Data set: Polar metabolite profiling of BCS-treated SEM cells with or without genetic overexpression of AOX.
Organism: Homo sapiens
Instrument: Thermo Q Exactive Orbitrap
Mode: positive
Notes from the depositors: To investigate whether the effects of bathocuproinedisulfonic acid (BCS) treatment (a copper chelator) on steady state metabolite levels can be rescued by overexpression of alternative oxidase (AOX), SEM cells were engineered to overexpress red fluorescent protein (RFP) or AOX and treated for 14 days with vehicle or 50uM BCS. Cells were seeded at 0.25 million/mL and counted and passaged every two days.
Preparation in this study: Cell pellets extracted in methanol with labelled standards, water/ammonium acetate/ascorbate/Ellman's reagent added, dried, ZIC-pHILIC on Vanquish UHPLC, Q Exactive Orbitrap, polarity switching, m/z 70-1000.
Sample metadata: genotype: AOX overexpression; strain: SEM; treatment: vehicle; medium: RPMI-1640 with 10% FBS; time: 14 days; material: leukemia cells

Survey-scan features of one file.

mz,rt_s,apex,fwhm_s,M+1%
278.074,181,8.1e4,14,-
132.065,181,7.0e4,12,-
219.056,181,6.5e4,85,-
217.093,181,6.3e4,9,-
184.096,181,5.4e4,27,-
212.128,181,4.7e4,45,-
285.205,181,4.1e4,11,-
190.097,183,9.7e4,24,-
139.050,183,7.6e4,87,-
312.113,183,7.3e4,132,-
164.143,183,7.1e4,100,-
134.081,183,6.0e4,21,-
180.065,183,5.0e4,12,-
213.148,183,4.4e4,27,-
261.120,183,4.1e4,41,-
252.188,183,4.1e4,8,-
355.061,184,2.0e5,14,-
410.040,184,1.9e5,51,-
248.077,184,1.4e5,17,-
233.914,184,1.3e5,15,-
235.912,184,9.8e4,17,-
103.955,184,8.3e4,29,-
235.169,184,5.5e4,24,-
89.079,184,5.4e4,60,-
353.934,184,4.5e4,11,-
72.044,184,4.4e4,18,-
283.077,184,4.1e4,27,-
159.157,184,3.8e4,12,-
293.174,184,3.8e4,14,-
177.054,184,3.6e4,21,-
200.055,186,1.2e5,14,-
533.442,186,6.0e4,81,-
121.966,186,4.1e4,12,-
326.252,186,4.0e4,20,-
227.200,186,3.6e4,12,-
475.072,187,1.7e5,20,-
271.092,187,8.1e4,17,-
144.065,187,7.4e4,53,-
135.080,187,6.5e4,39,-
457.302,187,4.8e4,17,-
240.152,187,4.1e4,23,-
761.984,189,1.4e5,27,30
90.055,189,8.6e4,14,-
218.080,189,7.3e4,20,-
290.086,189,4.3e4,12,-
685.195,189,3.9e4,21,-
232.117,190,1.4e5,23,-
455.176,190,1.3e5,42,-
504.886,190,8.0e4,17,-
412.036,190,7.1e4,54,-
344.115,190,3.7e4,17,-
166.086,192,1.2e5,41,-
235.059,192,6.3e4,11,-
188.091,192,6.2e4,40,-
141.065,192,6.0e4,73,-
216.050,192,5.6e4,18,-
242.222,192,5.5e4,36,-
693.985,192,5.5e4,18,-
158.081,192,4.6e4,29,-
104.070,193,4.7e5,82,-
167.092,193,1.8e5,17,-
124.112,193,1.5e5,33,-
169.133,193,1.0e5,20,-
120.065,193,9.9e4,27,-
215.138,193,5.9e4,20,-
170.092,195,1.4e5,17,-
173.092,195,6.9e4,14,-
204.086,195,4.2e4,24,-
188.128,196,4.3e5,32,11
246.169,196,3.9e5,26,13
142.122,196,3.3e5,33,-
136.087,196,1.7e5,22,-
250.093,196,1.2e5,13,-
97.076,196,1.0e5,16,-
942.811,196,1.0e5,16,-
399.062,196,7.7e4,26,-
286.127,196,7.1e4,24,-
631.024,196,6.7e4,21,-
142.061,196,6.1e4,9,-
192.086,196,4.9e4,12,-
253.081,196,4.9e4,15,-
139.018,196,3.7e4,18,-
498.878,198,5.4e5,25,16
203.175,198,1.7e5,40,-
472.913,198,1.1e5,18,-
253.127,198,1.1e5,40,-
125.096,198,9.2e4,36,-
270.154,198,7.0e4,44,-
290.122,198,6.0e4,16,-
944.808,198,4.4e4,7,-
313.102,199,1.9e5,18,-
156.065,199,1.3e5,58,-
263.095,199,7.9e4,16,-
160.096,199,7.4e4,79,-
594.040,199,6.6e4,10,-
200.091,199,5.0e4,21,-
247.166,201,3.0e5,93,-
243.111,201,1.4e5,15,-
148.097,201,7.2e4,29,-
276.194,201,6.9e4,63,-
140.070,201,4.9e4,12,-
162.076,201,4.5e4,9,-
384.293,201,4.0e4,20,-
240.086,202,2.1e5,21,-
130.050,202,1.1e5,18,-
239.175,202,5.5e4,12,-
279.058,202,4.9e4,24,-
599.054,204,2.5e5,27,31
662.017,204,1.6e5,22,-
613.991,204,1.3e5,30,-
895.846,204,1.0e5,18,-
154.086,204,9.9e4,63,-
97.652,204,9.8e4,9,-
310.109,204,8.4e4,97,-
926.817,204,8.2e4,21,-
537.165,204,5.6e4,101,-
84.044,204,4.7e4,13,-
205.191,204,4.0e4,6,-
250.987,205,3.6e5,85,-
253.104,205,2.6e5,108,18
147.076,205,1.0e5,16,-
187.071,205,8.2e4,12,-
615.987,205,8.2e4,18,-
98.984,205,7.4e4,157,-
124.075,205,6.2e4,18,-
164.066,205,5.9e4,24,-
279.179,205,5.8e4,85,-
297.241,205,5.8e4,68,-
267.195,205,5.1e4,43,-
548.009,205,4.9e4,22,-
71.085,205,4.8e4,71,-
238.089,205,4.2e4,15,-
467.908,207,5.5e5,27,-
881.868,207,3.1e5,19,-
905.887,207,2.0e5,27,57
896.841,207,1.4e5,15,-
255.097,207,1.1e5,9,-
325.101,207,8.9e4,28,-
186.076,207,7.1e4,64,-
272.060,207,7.0e4,10,-
328.010,207,7.0e4,100,-
235.153,207,6.9e4,68,-
559.994,207,6.1e4,36,-
204.122,207,5.7e4,42,-
533.016,207,5.7e4,21,-
79.021,207,5.3e4,30,-
165.091,207,4.7e4,18,-
396.196,207,4.5e4,9,-
304.247,207,4.2e4,18,-
136.061,208,2.0e5,19,-
137.071,208,1.4e5,13,-
900.852,208,1.3e5,18,36
271.318,208,9.2e4,25,-
194.084,208,9.0e4,59,-
327.046,208,9.0e4,13,-
383.215,208,7.0e4,84,-
158.190,208,5.6e4,10,-
174.204,208,5.6e4,100,-
457.301,208,5.4e4,29,-
294.053,208,5.1e4,16,-
292.072,208,4.6e4,57,-
894.844,210,2.8e5,21,-
329.096,210,1.3e5,15,-
209.101,210,9.7e4,53,-
125.107,210,8.2e4,27,-
271.044,210,7.0e4,19,-
277.200,210,6.8e4,105,-
330.007,210,6.8e4,193,-
187.107,210,6.5e4,16,-
722.503,210,6.4e4,64,-
272.137,210,6.0e4,66,-
219.174,210,4.3e4,24,-
532.013,211,2.6e5,24,-
97.652,211,1.1e5,15,-
393.063,211,1.0e5,16,-
438.376,211,6.8e4,122,-
138.055,211,6.7e4,84,-
158.081,211,5.3e4,9,-
169.122,211,5.0e4,48,-
326.104,211,4.9e4,21,-
246.133,211,4.5e4,19,-
772.575,211,4.5e4,13,-
171.108,211,3.7e4,12,-
523.954,213,2.4e5,27,-
290.086,213,1.8e5,15,-
315.087,213,1.4e5,16,-
882.865,213,1.4e5,19,-
313.174,213,1.0e5,78,-
502.242,213,7.8e4,84,-
403.303,213,6.8e4,216,-
165.113,213,6.0e4,18,-
134.081,213,5.5e4,9,-
283.189,213,5.4e4,49,-
100.039,213,5.0e4,10,-
159.112,213,4.9e4,13,-
782.560,213,4.8e4,9,-
242.062,213,4.6e4,9,-
230.174,213,4.3e4,19,-
270.315,214,4.3e5,37,-
461.357,214,9.6e4,88,-
